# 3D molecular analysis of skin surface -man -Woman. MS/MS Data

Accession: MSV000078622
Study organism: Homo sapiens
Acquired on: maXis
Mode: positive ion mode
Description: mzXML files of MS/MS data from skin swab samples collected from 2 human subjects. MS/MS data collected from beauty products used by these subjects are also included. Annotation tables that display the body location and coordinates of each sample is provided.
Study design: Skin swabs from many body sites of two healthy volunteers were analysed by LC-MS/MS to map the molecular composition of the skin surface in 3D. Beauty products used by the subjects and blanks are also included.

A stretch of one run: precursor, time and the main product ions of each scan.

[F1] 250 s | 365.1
strong (>30%): 365.1
medium (5-30%): 165.7 191.8 194.9 226.9 249.9 253.3 265.0 267.0 280.2 284.1 301.1 332.2 333.9 337.2 338.2 340.2 361.1 363.1 365.3
weak (<5%): 232.9

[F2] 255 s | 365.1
strong (>30%): 365.1
medium (5-30%): 82.4 91.5 115.4 152.2 217.1 250.1 299.3 306.3 311.9 324.1 340.0 365.3
weak (<5%): 261.5 282.7 365.4

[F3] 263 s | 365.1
strong (>30%): 365.1
medium (5-30%): 104.3 105.0 107.4 200.3 226.3 229.0 236.9 256.3 286.1 292.2 314.2 324.1 324.2 344.4 347.0 354.4 360.6 363.2 363.2 365.2
weak (<5%): 267.6

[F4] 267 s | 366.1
strong (>30%): 128.0 234.0 313.4 366.1 366.2
medium (5-30%): 188.3 204.8 212.1 241.3 268.0 360.9 365.9

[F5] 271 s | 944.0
strong (>30%): 944.0
medium (5-30%): 134.0 402.0 405.3 604.1 737.7 782.9 787.3 795.1 806.2 807.9 827.4 833.7 835.8 837.9 857.1 860.8 861.5 872.2 893.2 897.8 902.4 914.1 922.5 925.7 941.8 944.1 944.1

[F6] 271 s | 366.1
strong (>30%): 92.7 153.4 166.9 168.6 243.2 266.8 273.1 282.2 287.2 300.6 350.2 359.3 366.1 366.2
medium (5-30%): 80.7 275.6

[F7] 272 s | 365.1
strong (>30%): 365.1
medium (5-30%): 83.3 156.3 170.2 208.9 232.7 241.0 243.1 247.9 262.3 263.1 282.5 287.3 289.6 294.9 307.9 317.8 323.0 340.9 357.2 363.2 363.2 363.3 365.2
weak (<5%): 136.2 180.0 344.4 346.9

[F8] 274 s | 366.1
strong (>30%): 366.1
medium (5-30%): 126.1 164.1 170.1 188.9 249.2 252.9 276.3 325.6 327.9 350.3 357.9 359.7 360.2 364.2 364.6

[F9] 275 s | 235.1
strong (>30%): 99.3 134.8 196.0 201.1 233.1 235.1
medium (5-30%): 175.1 235.1

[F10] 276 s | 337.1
strong (>30%): 337.1
medium (5-30%): 111.8 265.1 284.4 306.0 313.2 317.2 335.1 335.2 335.2 337.3
weak (<5%): 283.7

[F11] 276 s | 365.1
strong (>30%): 365.1
medium (5-30%): 78.2 81.2 144.5 159.0 240.8 264.3 279.2 322.2 353.2 365.1 365.2 365.2
weak (<5%): 365.3

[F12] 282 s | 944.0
strong (>30%): 159.0 219.9 417.7 645.8 687.9 724.7 801.7 944.0
medium (5-30%): 192.9 195.0 337.1 374.8 431.2 445.1 528.8 684.0 707.7 737.8 749.0 760.3 777.3 830.8 832.5 854.1 941.5 944.1
weak (<5%): 467.4 809.4

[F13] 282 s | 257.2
strong (>30%): 177.9 189.0 214.0 217.1 257.2
medium (5-30%): 144.5 155.0 191.9 210.1 235.0

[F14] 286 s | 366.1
strong (>30%): 130.1 220.1 223.0 243.1 287.1 334.9 343.2 366.1
medium (5-30%): 113.0 283.2 350.8 363.3 366.0 366.0 366.2

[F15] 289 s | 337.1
strong (>30%): 337.1
medium (5-30%): 89.5 125.5 157.5 204.2 223.7 226.6 249.0 250.3 250.3 270.9 278.9 279.2 288.7 291.5 296.8 300.9 320.2 332.5 334.8 337.2

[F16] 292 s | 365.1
strong (>30%): 365.1
medium (5-30%): 115.0 127.1 144.2 251.1 251.2 300.9 301.5 308.9 340.3 341.2 350.4 365.2
weak (<5%): 363.2

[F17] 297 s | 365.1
strong (>30%): 365.1
medium (5-30%): 100.7 128.2 132.9 134.4 149.0 159.4 189.5 200.5 230.9 241.7 251.2 283.7 299.2 303.1 307.9 308.5 312.8 318.1 336.3 344.0 345.2 347.7 349.2 363.2 364.8
weak (<5%): 161.5 365.3

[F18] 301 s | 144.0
strong (>30%): 104.0 123.5 123.5 126.0 132.0
medium (5-30%): 88.7 90.4 105.6 125.5

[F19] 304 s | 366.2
strong (>30%): 126.8 164.9 306.2 319.3 366.1
medium (5-30%): 341.2 347.0 363.0 366.5 366.5
weak (<5%): 247.6

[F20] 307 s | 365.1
strong (>30%): 365.1
medium (5-30%): 91.3 115.7 165.3 178.7 192.1 305.2 311.2 325.9 341.2 364.9
weak (<5%): 188.6 307.2 320.1 365.2 365.4

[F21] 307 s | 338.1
strong (>30%): 119.0 143.7 148.8 156.2 196.1 244.0 275.5 279.1 296.2 333.1 336.2 336.2 338.1
medium (5-30%): 273.8 277.9 285.3 305.7

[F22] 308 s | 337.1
strong (>30%): 337.1
medium (5-30%): 134.0 135.1 166.2 183.1 258.2 258.9 263.3 270.0 300.3 311.1 335.2 335.2
weak (<5%): 205.2 315.4

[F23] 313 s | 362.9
strong (>30%): 187.4 225.0 225.1 235.2 250.2 321.0 341.2 344.7 361.2 363.1

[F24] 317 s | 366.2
strong (>30%): 225.1 312.2 366.1
medium (5-30%): 101.6 135.1 224.9 228.0 263.1 269.3 276.9 317.2 317.9 330.0 351.4 361.9 363.8 364.2 364.2 366.3

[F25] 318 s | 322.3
strong (>30%): 304.8 305.3 313.8 322.3
medium (5-30%): 112.4 135.1 177.9 184.9 187.1 190.9 194.1 222.1 227.0 263.6 265.0 276.2 280.7 282.3 282.7 286.6 292.9 305.2 305.8 314.3 314.9 322.1 322.6
weak (<5%): 322.5

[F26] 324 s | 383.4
strong (>30%): 383.4
medium (5-30%): 132.3 149.1 163.6 208.8 225.1 266.9 269.2 286.9 295.2 298.0 304.3 310.2 313.2 321.0 322.3 323.2 324.1 338.3 338.9 342.0 343.9 345.2 349.3 366.3 383.1 383.2 383.3

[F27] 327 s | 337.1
strong (>30%): 337.1
medium (5-30%): 97.1 109.0 159.0 224.0 225.1 235.1 238.4 255.0 257.5 276.1 276.5 277.2 286.9 317.2 331.2 334.9 336.8 336.8 337.2
weak (<5%): 118.4 280.0 333.7 335.2 335.6 337.4

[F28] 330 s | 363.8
strong (>30%): 75.1 145.0 191.8 227.0 250.9 254.3 278.2 279.1 281.2 290.2 294.9 318.9 330.5 345.1 351.7 360.8 361.0 361.3 362.2 364.0

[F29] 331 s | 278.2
strong (>30%): 107.9 124.0 141.0 173.0 194.0 194.0 194.0 194.9 195.1 203.6 212.0 213.2 221.2 227.0 230.1 231.7 248.5 258.2 267.1 276.2 278.0 278.1 278.2
medium (5-30%): 243.3 278.4

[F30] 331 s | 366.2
strong (>30%): 108.1 177.4 227.9 243.1 255.6 257.2 291.0 319.6 335.3 337.2 351.2 366.1 366.2 366.3
medium (5-30%): 338.9

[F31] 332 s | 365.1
strong (>30%): 365.1
medium (5-30%): 89.5 123.2 161.0 201.1 204.5 214.9 250.1 251.1 253.1 253.2 363.3 364.9
weak (<5%): 135.1 155.8 159.0 216.9 241.9 279.1 285.3 300.9 301.0 360.9 361.5 361.7 363.1 364.8 365.2

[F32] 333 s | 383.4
strong (>30%): 322.3 338.3 383.4
medium (5-30%): 120.0 127.1 149.1 158.1 202.9 211.0 222.0 230.9 242.9 257.0 269.2 323.3 339.9 340.3 340.9 368.9 380.0 381.1 383.1 383.2 383.2 383.4

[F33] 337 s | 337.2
strong (>30%): 337.1 337.2
medium (5-30%): 79.3 91.6 116.8 153.1 185.1 212.5 225.1 226.9 250.9 283.7 292.1 319.8 329.0 332.3 335.2 337.1 337.3 337.4

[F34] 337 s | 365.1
strong (>30%): 365.1
medium (5-30%): 76.8 102.2 112.2 215.1 274.5 277.0 285.0 294.0 323.0 363.2 365.1 365.2
weak (<5%): 362.2

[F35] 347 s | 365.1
strong (>30%): 365.1
medium (5-30%): 113.0 122.4 133.1 168.6 183.1 194.1 218.9 228.0 244.3 266.9 268.0 301.0 305.1 321.0 325.2 343.2 363.2 363.3 363.3 363.3 365.2 365.3
weak (<5%): 145.3 208.9 310.8 347.2 350.2

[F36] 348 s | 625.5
strong (>30%): 121.1 594.9 608.5 625.5
medium (5-30%): 202.1 208.1 223.1 241.9 297.2 341.3 373.3 388.8 489.9 563.9 571.1 591.5 591.6 592.5 606.5 607.5 609.5 609.9 623.0 625.3
weak (<5%): 625.6

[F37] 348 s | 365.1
strong (>30%): 365.1
medium (5-30%): 105.0 139.0 139.5 152.1 173.4 188.9 236.1 245.4 259.1 282.5 291.2 317.0 323.2 353.9 355.3 355.8 363.3

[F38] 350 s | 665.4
strong (>30%): 249.2 327.2 414.4 471.1 484.5 542.9 615.9 620.8 665.2 665.4
medium (5-30%): 135.0 257.4 276.9 323.2 422.8 486.9 494.8 529.2 537.7 554.8 598.8 625.1 654.9 659.3 662.5

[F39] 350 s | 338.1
strong (>30%): 74.9 79.3 79.9 92.0 117.0 196.8 206.0 224.9 281.1 295.2 298.0 321.3 338.0 338.1
medium (5-30%): 81.7 135.0 190.4 221.2 224.2 228.1 258.9 298.6 317.0

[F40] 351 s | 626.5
strong (>30%): 626.5
medium (5-30%): 180.7 226.9 232.9 233.7 276.6 288.9 303.2 325.3 337.1 340.2 371.9 439.9 449.3 463.3 515.0 515.2 555.1 563.9 570.4 576.9 592.5 608.5 609.5 623.4
weak (<5%): 556.6

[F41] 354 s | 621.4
strong (>30%): 243.1 546.8 577.8 619.6 621.4
medium (5-30%): 134.0 135.0 212.8 229.5 251.1 277.2 286.1 337.1 362.9 369.1 393.2 428.9 445.4 445.5 467.8 512.8 515.9 525.3 538.3 563.8 600.7 619.2 619.3

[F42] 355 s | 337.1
strong (>30%): 337.1
medium (5-30%): 113.7 154.1 223.1 266.1 267.4 280.1 311.3 322.5 336.9 337.2

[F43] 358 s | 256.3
strong (>30%): 256.3
medium (5-30%): 84.2 111.0 127.1 147.1 150.1 156.9 163.1 177.2 183.5 187.0 187.8 189.0 198.1 213.9 215.0 215.1 217.8 222.2 237.1 241.1 242.5 243.4 249.1 252.0 254.2 256.1 256.2

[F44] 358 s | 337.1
strong (>30%): 337.1
medium (5-30%): 131.3 137.7 146.5 182.9 225.1 227.0 240.0 257.1 268.5 270.0 270.9 274.0 278.6 281.1 292.9 293.6 308.8 314.0 335.1 335.1 335.6 336.7 337.2
weak (<5%): 94.4 270.7 335.1 337.2

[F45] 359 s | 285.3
strong (>30%): 125.1 131.1 196.2 201.0 201.1 205.1 213.2 243.2 248.2 256.1 261.1 265.2 267.2 274.3 282.9 285.2 285.3
medium (5-30%): 105.1 260.4 283.1 285.5

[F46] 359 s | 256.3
strong (>30%): 256.3
medium (5-30%): 112.9 115.4 119.1 135.6 140.9 144.6 154.6 181.2 183.1 194.4 214.1 220.2 237.1 244.5 253.7 256.0 256.1 256.5

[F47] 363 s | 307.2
strong (>30%): 83.5 159.7 192.9 195.2 207.1 302.4 305.2 305.3 307.1 307.2 307.2 307.3
medium (5-30%): 193.7

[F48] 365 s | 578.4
strong (>30%): 578.4
medium (5-30%): 203.2 226.9 261.2 264.9 288.9 308.9 316.6 337.1 358.8 365.1 399.1 401.9 460.3 501.8 567.9 576.4 576.6 578.4

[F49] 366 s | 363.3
strong (>30%): 128.4 158.1 178.1 178.2 210.1 226.9 235.1 252.2 279.7 282.3 321.2 326.0 346.8 354.2 363.2

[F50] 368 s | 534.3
strong (>30%): 534.3
medium (5-30%): 151.9 177.1 217.2 251.1 287.8 295.2 307.0 337.2 344.9 348.2 361.2 398.9 411.2 424.1 432.8 443.9 447.0 469.3 486.0 486.3 511.9 531.9 532.4 534.6
weak (<5%): 488.8

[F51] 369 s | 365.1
strong (>30%): 365.1
medium (5-30%): 83.8 96.5 97.1 153.3 159.0 184.2 230.9 282.9 325.1 344.0 363.3 363.6 365.3 365.5
weak (<5%): 227.0
